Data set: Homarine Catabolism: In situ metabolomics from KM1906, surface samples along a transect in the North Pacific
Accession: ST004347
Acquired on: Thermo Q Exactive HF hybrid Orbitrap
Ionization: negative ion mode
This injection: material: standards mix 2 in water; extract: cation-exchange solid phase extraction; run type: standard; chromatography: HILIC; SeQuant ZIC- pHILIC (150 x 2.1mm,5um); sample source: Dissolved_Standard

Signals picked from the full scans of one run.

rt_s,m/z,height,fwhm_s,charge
615,294.904,1.2e5,15,-
615,222.915,1.2e5,18,-
615,216.921,9.3e4,16,-
615,322.886,9.3e4,11,-
615,206.046,7.2e4,13,-
616,188.939,3.0e5,16,-
616,91.029,2.7e5,11,-
616,65.013,1.7e5,8,-
616,233.924,1.2e5,15,-
616,86.024,9.1e4,9,-
616,138.019,5.2e4,13,-
617,74.024,7.8e4,16,-
617,258.921,7.4e4,12,-
617,195.050,7.2e4,14,-
617,146.024,6.2e4,7,-
618,212.131,1.4e5,18,-
618,74.993,6.2e4,13,-
618,211.912,2.5e5,8,-
618,212.240,1.4e5,6,-
618,68.013,1.3e5,12,-
618,208.934,5.4e4,12,-
619,212.235,2.4e5,9,-
620,83.024,3.2e5,11,-
620,105.044,1.5e5,23,-
620,171.067,1.2e5,8,-
620,336.899,1.0e5,41,-
620,99.007,9.7e4,15,-
620,159.066,9.1e4,13,-
620,129.055,6.0e4,13,-
620,93.017,5.2e4,13,-
621,115.075,2.4e5,92,-
621,164.020,6.2e4,16,-
621,284.268,4.2e4,8,-
622,99.008,1.3e5,15,-
622,287.077,1.3e5,15,-
622,451.084,1.3e5,12,-
622,226.041,8.8e4,15,-
622,420.986,6.6e4,7,-
623,204.059,2.9e5,15,-
623,331.002,1.8e5,19,-
623,302.981,8.4e4,14,-
623,215.083,7.5e4,15,-
623,161.045,5.9e4,11,-
623,114.933,5.2e4,15,-
624,429.102,1.5e5,12,-
624,465.160,1.1e5,15,-
625,265.031,2.0e5,17,-
625,407.119,1.8e5,12,-
625,211.786,5.6e4,7,-
625,88.003,5.4e4,17,-
627,247.020,1.7e5,17,-
628,377.022,2.7e5,16,-
628,266.052,1.9e5,14,-
628,212.132,1.6e5,24,-
628,132.056,1.4e5,7,-
628,107.035,1.4e5,3,-
628,145.051,9.2e4,7,-
628,399.003,8.0e4,14,-
628,61.027,6.1e4,9,-
629,548.104,2.0e5,11,-
629,627.225,1.5e5,13,-
629,518.005,1.1e5,16,-
629,61.036,1.1e5,97,-
629,473.065,9.6e4,14,-
629,606.144,8.9e4,11,-
629,454.999,7.0e4,13,-
629,227.057,6.7e4,6,-
630,570.085,1.3e5,11,-
630,592.067,1.2e5,12,-
630,284.268,5.6e4,7,-
630,227.009,1.1e5,20,-
630,584.163,9.4e4,9,-
630,487.143,8.8e4,14,-
630,501.219,7.5e4,17,-
630,61.037,6.5e4,12,-
632,413.080,2.6e5,17,1
633,261.097,1.7e5,20,-
633,663.284,1.6e5,17,-
633,240.112,6.9e4,7,-
634,217.072,1.6e5,13,-
634,201.076,9.0e4,10,-
634,388.004,7.1e4,12,-
635,406.015,1.5e5,20,-
635,74.992,7.6e4,27,-
636,471.987,9.4e4,9,-
636,367.061,8.7e4,13,-
637,301.090,1.7e5,15,-
637,323.097,1.6e5,18,-
638,232.070,1.1e5,20,-
639,93.017,6.3e4,6,-
639,215.082,5.5e4,7,-
639,100.039,4.6e4,7,-
640,165.040,5.1e4,15,-
641,83.024,3.0e5,4,-
641,107.035,2.6e5,6,-
641,65.013,1.1e5,7,-
641,227.012,9.2e4,20,-
641,171.102,6.6e4,6,-
641,130.069,6.3e4,14,-
641,159.066,5.7e4,6,-
